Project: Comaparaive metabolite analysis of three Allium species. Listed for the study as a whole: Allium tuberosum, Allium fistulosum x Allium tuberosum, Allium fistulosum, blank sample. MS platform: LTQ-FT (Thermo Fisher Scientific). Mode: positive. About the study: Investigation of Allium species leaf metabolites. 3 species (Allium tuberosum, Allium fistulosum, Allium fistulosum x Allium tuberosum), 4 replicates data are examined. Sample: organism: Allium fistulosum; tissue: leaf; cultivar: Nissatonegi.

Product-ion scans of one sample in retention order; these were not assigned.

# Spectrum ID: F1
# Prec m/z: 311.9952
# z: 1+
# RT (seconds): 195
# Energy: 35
# ProductMz;relative abundance
176.974;41
203.971;187
206.015;90
209.234;49
210.115;67
211.210;70
246.044;557
247.064;109
248.056;337
249.128;40
269.900;512
283.222;136
284.035;999
END

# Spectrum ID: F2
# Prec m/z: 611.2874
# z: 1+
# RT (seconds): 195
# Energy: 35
# ProductMz;relative abundance
195.160;124
196.140;48
236.190;69
365.308;44
366.243;93
368.282;53
369.214;95
397.266;384
398.242;890
399.220;198
436.264;80
437.224;156
448.179;382
449.222;999
450.193;226
578.244;275
579.290;75
593.345;49
END

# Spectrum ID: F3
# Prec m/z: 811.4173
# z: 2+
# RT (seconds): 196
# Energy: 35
# ProductMz;relative abundance
308.264;61
666.017;225
666.953;60
680.065;870
681.031;140
722.639;282
727.776;44
736.300;999
737.024;978
788.116;276
788.978;76
793.080;127
794.057;72
801.822;134
994.420;62
1065.470;128
1066.440;69
1164.579;263
1165.527;157
1221.572;100
1222.552;80
END

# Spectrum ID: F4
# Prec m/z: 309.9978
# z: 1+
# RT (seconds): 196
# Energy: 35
# ProductMz;relative abundance
177.055;64
202.073;106
204.058;170
208.152;61
209.159;60
244.016;309
244.945;64
246.095;582
247.073;91
267.983;477
282.111;999
END

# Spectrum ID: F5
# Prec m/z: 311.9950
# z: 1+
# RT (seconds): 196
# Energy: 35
# ProductMz;relative abundance
177.046;65
203.913;190
206.001;95
210.036;46
211.137;65
245.210;66
246.097;562
247.078;174
248.081;326
269.032;55
269.915;499
282.980;175
283.979;999
END

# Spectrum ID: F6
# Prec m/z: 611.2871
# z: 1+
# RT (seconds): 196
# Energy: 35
# ProductMz;relative abundance
195.132;127
196.093;62
236.198;41
365.204;56
366.235;115
368.251;62
369.195;94
397.249;404
398.261;948
399.213;142
436.215;89
437.190;126
448.162;424
449.206;999
450.308;197
577.656;41
578.283;282
579.309;76
END

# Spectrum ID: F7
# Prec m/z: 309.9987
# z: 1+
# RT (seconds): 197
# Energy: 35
# ProductMz;relative abundance
176.973;48
202.045;101
204.059;193
208.131;40
209.020;55
211.209;43
240.015;45
244.038;309
245.041;65
245.994;577
247.098;78
267.903;495
282.020;999
END

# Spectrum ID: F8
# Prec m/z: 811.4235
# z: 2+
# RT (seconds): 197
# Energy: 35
# ProductMz;relative abundance
666.072;122
679.804;237
680.551;314
722.656;167
727.721;42
736.590;999
737.478;166
787.810;91
788.601;137
793.271;82
801.691;52
994.394;47
1065.530;83
1164.532;158
1165.593;108
1221.572;55
1222.606;43
END

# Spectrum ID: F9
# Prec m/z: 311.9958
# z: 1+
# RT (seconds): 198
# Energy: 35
# ProductMz;relative abundance
177.076;55
203.901;190
205.928;86
210.174;42
211.149;71
245.997;587
247.115;113
248.077;252
249.105;44
270.022;486
283.132;105
284.039;999
END

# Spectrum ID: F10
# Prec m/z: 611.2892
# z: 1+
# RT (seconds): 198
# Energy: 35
# ProductMz;relative abundance
195.044;128
196.128;68
365.200;51
366.186;117
368.162;55
369.259;88
397.234;379
398.291;796
399.220;156
436.208;62
437.168;120
448.225;350
449.231;999
450.330;175
578.233;288
579.313;69
END

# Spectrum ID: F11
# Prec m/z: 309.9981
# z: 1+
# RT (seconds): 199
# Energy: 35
# ProductMz;relative abundance
176.975;60
202.007;82
204.027;198
208.158;45
209.091;57
244.035;287
245.172;95
246.069;571
247.095;86
268.032;409
281.957;999
END

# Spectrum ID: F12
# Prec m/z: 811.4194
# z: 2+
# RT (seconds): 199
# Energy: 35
# ProductMz;relative abundance
666.102;192
680.158;764
681.077;123
722.609;155
723.572;70
727.578;42
728.226;48
736.305;625
737.052;999
788.117;188
789.171;57
793.462;174
801.614;60
994.459;47
1065.476;82
1066.516;75
1164.561;226
1165.625;172
1166.600;57
1221.534;117
1222.606;75
END

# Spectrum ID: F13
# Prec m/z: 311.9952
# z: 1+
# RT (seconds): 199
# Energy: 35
# ProductMz;relative abundance
176.977;78
204.017;224
206.058;98
209.093;47
210.062;66
211.151;64
241.931;47
245.170;80
246.068;673
247.030;220
247.999;354
249.058;50
269.135;91
270.010;546
283.183;267
284.032;999
END

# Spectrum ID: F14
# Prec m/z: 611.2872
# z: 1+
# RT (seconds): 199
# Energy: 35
# ProductMz;relative abundance
195.122;131
196.187;57
236.222;67
365.253;49
366.226;112
368.194;65
369.216;88
397.225;417
398.238;916
399.309;190
436.194;69
437.141;122
448.170;456
449.195;999
450.228;227
578.248;278
579.267;75
593.299;49
END

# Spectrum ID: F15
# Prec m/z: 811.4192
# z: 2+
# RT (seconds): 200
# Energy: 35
# ProductMz;relative abundance
665.850;73
666.547;62
680.103;443
681.044;94
722.632;97
727.760;41
736.608;999
737.550;116
788.159;157
793.198;69
801.672;45
994.441;42
1065.477;60
1164.539;146
1165.547;98
1221.577;59
1222.543;43
END

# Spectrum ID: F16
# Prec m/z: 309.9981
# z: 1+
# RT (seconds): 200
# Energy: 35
# ProductMz;relative abundance
176.988;56
201.981;107
204.042;153
208.013;45
209.053;55
244.104;271
245.203;65
246.050;541
247.011;73
267.921;493
281.980;999
END

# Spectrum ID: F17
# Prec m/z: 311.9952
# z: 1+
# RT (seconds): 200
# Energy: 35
# ProductMz;relative abundance
177.058;55
204.001;200
206.078;89
209.153;42
210.175;60
211.089;76
245.311;67
246.127;648
247.086;168
248.087;340
249.147;52
269.160;60
269.961;559
282.247;42
283.258;216
284.032;999
END

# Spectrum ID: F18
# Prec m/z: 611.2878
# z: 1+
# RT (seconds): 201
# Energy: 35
# ProductMz;relative abundance
195.082;132
196.098;68
236.235;64
237.255;42
365.253;62
366.245;112
368.229;52
369.139;79
397.238;399
398.207;883
399.218;177
436.228;66
437.189;128
448.190;489
449.171;999
450.198;214
578.215;298
579.310;61
593.400;49
END

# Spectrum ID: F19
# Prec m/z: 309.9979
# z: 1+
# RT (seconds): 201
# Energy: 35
# ProductMz;relative abundance
177.005;46
202.073;75
203.965;169
208.109;43
209.132;70
244.029;254
245.108;55
246.064;496
247.084;74
267.926;482
281.947;999
END

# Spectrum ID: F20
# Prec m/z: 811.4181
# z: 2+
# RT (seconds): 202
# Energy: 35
# ProductMz;relative abundance
308.285;53
665.760;113
666.599;111
680.081;706
681.021;173
722.707;214
727.937;95
736.331;820
737.076;999
788.100;270
788.924;41
792.760;46
793.602;146
801.803;117
1065.441;108
1066.532;66
1164.528;231
1165.618;171
1221.544;103
1222.554;63
END

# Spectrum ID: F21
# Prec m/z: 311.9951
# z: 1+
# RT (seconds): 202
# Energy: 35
# ProductMz;relative abundance
177.036;56
203.953;189
205.936;92
210.101;51
211.191;57
246.032;585
247.129;128
248.064;301
249.108;49
269.981;554
284.105;999
END

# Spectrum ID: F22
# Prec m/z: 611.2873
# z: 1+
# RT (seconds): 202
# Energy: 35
# ProductMz;relative abundance
195.030;139
196.042;67
236.071;55
365.245;64
366.221;90
369.209;79
397.259;383
398.281;807
399.321;150
436.216;76
437.277;132
448.265;402
449.245;999
450.247;214
578.289;292
579.331;98
END

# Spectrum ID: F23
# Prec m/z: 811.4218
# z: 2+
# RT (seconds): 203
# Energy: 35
# ProductMz;relative abundance
666.015;103
679.827;273
680.492;304
722.370;62
722.994;61
727.725;65
736.590;999
737.499;242
788.151;200
789.179;53
793.209;73
801.730;66
1065.544;79
1066.592;42
1164.622;162
1165.587;103
1221.629;67
1222.650;41
END

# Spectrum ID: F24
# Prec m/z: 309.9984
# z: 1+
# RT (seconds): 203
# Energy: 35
# ProductMz;relative abundance
177.124;55
202.001;82
204.001;262
208.106;51
209.032;61
211.175;40
240.040;41
244.031;265
245.066;63
246.102;684
247.118;110
268.025;590
282.071;999
END

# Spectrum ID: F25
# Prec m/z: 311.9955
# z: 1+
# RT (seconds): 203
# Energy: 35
# ProductMz;relative abundance
176.999;63
203.960;221
205.928;110
211.082;84
245.992;667
247.033;132
248.021;324
249.129;40
269.980;524
283.307;111
284.037;999
END

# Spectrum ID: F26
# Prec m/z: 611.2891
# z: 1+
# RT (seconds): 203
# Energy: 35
# ProductMz;relative abundance
195.073;107
196.163;69
236.226;66
337.288;41
365.185;65
366.239;114
368.187;61
369.245;89
397.243;407
398.273;908
399.326;178
436.191;46
437.222;145
448.247;439
449.238;999
450.283;243
578.313;277
579.310;76
593.303;47
END

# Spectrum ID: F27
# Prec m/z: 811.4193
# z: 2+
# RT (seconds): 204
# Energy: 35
# ProductMz;relative abundance
666.083;210
667.152;51
680.138;857
680.951;199
722.629;193
727.924;94
736.307;787
737.026;999
738.037;60
788.080;217
789.029;69
793.199;88
794.038;87
801.673;104
994.492;51
1065.436;94
1066.504;57
1164.493;225
1165.550;152
1166.611;55
1221.534;70
1222.489;74
END

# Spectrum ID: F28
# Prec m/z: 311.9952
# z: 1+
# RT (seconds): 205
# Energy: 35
# ProductMz;relative abundance
177.049;55
204.063;195
206.040;105
210.046;58
211.166;54
245.120;54
246.029;579
247.011;132
248.025;291
269.900;554
283.212;141
284.044;999
END

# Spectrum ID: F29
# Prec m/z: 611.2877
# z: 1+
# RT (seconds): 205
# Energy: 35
# ProductMz;relative abundance
195.085;124
196.103;64
236.099;58
237.212;45
365.232;62
366.244;115
368.303;46
369.234;83
397.264;412
398.283;939
399.307;140
436.173;70
437.127;106
448.222;435
449.243;999
450.289;218
578.271;315
579.290;79
END

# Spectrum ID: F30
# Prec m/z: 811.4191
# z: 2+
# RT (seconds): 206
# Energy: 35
# ProductMz;relative abundance
665.802;61
666.542;72
679.811;270
680.538;288
722.548;100
736.595;999
737.561;143
788.090;158
793.230;64
794.066;47
801.781;76
994.447;40
1065.524;61
1066.494;44
1164.536;157
1165.554;96
1221.612;54
1222.646;41
END
